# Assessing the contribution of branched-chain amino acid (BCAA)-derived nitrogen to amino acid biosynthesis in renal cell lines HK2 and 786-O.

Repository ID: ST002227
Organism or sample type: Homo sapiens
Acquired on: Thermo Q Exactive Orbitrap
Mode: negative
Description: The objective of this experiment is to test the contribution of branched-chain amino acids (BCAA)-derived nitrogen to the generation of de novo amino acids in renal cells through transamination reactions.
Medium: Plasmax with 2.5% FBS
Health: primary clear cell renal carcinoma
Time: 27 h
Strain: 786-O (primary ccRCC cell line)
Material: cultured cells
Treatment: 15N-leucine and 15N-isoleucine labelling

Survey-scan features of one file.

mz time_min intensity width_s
84.009 16.37 5.9e5 31
98.024 16.37 2.2e5 15
84.009 16.39 5.3e5 4
125.899 16.39 1.8e5 22
76.970 16.46 2.0e5 53
164.939 16.46 5.4e4 128
107.934 16.50 4.0e5 13
78.959 16.50 1.5e5 53
219.186 16.50 7.9e4 54
341.868 16.50 6.0e4 60
80.917 16.52 2.3e5 12
121.029 16.54 6.8e5 122
126.905 16.56 2.0e5 40
83.036 16.56 5.8e4 208
123.902 16.58 5.2e5 54
78.919 16.58 1.8e5 24
146.965 16.63 7.9e5 53
138.019 16.65 5.7e5 19
107.934 16.67 3.3e5 9
80.917 16.71 2.2e5 12
122.967 16.74 2.3e5 82
172.969 16.78 8.8e4 102
190.918 16.78 5.4e4 107
94.993 16.80 7.6e5 14
102.056 16.80 2.3e5 56
143.915 16.82 1.9e5 39
134.961 16.84 1.9e5 86
94.993 16.89 7.6e5 5
154.947 16.89 3.7e5 39
107.050 16.89 1.1e5 37
308.882 16.91 5.5e4 93
80.917 16.93 2.4e5 8
126.905 16.93 2.1e5 29
125.900 16.93 1.9e5 39
107.934 16.97 3.3e5 19
95.980 16.97 3.2e5 36
78.919 16.97 1.9e5 14
115.003 16.97 8.8e4 9
76.970 17.01 2.0e5 6
80.012 17.06 2.6e5 26
94.964 17.06 9.7e4 179
115.003 17.10 9.9e4 9
129.019 17.12 6.3e4 18
80.917 17.14 2.0e5 12
116.959 17.16 1.4e5 94
98.024 17.19 2.4e5 44
85.029 17.19 1.6e5 122
78.919 17.19 1.5e5 9
115.003 17.21 7.1e4 5
107.934 17.25 3.5e5 12
76.970 17.25 1.8e5 13
101.980 17.27 2.1e5 49
120.972 17.29 1.9e5 87
115.003 17.29 7.8e4 8
160.949 17.29 6.7e4 53
662.768 17.29 5.7e4 6
105.936 17.31 7.9e5 4
169.849 17.31 5.4e5 86
107.934 17.31 4.0e5 14
167.851 17.31 3.7e5 125
125.900 17.31 2.2e5 14
171.847 17.31 1.5e5 107
118.009 17.31 8.6e4 98
576.800 17.31 6.5e4 8
160.849 17.31 5.7e4 35
123.902 17.34 6.5e5 23
129.092 17.34 4.5e5 139
136.961 17.34 1.1e5 13
200.932 17.34 8.3e4 9
118.951 17.36 2.0e5 19
129.055 17.36 1.7e5 78
100.979 17.36 6.3e4 4
205.935 17.36 5.9e4 5
140.965 17.38 2.0e5 13
196.866 17.38 1.6e5 140
100.974 17.38 1.2e5 8
134.985 17.38 1.2e5 11
81.015 17.38 8.2e4 10
224.915 17.40 4.5e5 30
158.943 17.40 4.3e5 13
180.957 17.40 2.5e5 10
266.928 17.42 3.0e5 20
306.897 17.42 2.1e5 10
123.970 17.44 3.3e5 8
246.929 17.44 2.8e5 13
142.982 17.44 1.9e5 11
134.973 17.44 1.9e5 23
306.921 17.44 1.8e5 9
290.931 17.44 1.7e5 21
162.949 17.44 1.2e5 13
303.901 17.44 7.6e4 13
100.982 17.46 4.5e5 10
330.879 17.46 3.1e5 14
162.936 17.46 2.7e5 9
122.962 17.46 2.0e5 14
356.885 17.46 2.0e5 6
228.942 17.48 7.2e5 14
84.990 17.48 7.0e5 26
228.957 17.48 6.3e5 24
462.867 17.48 4.1e5 15
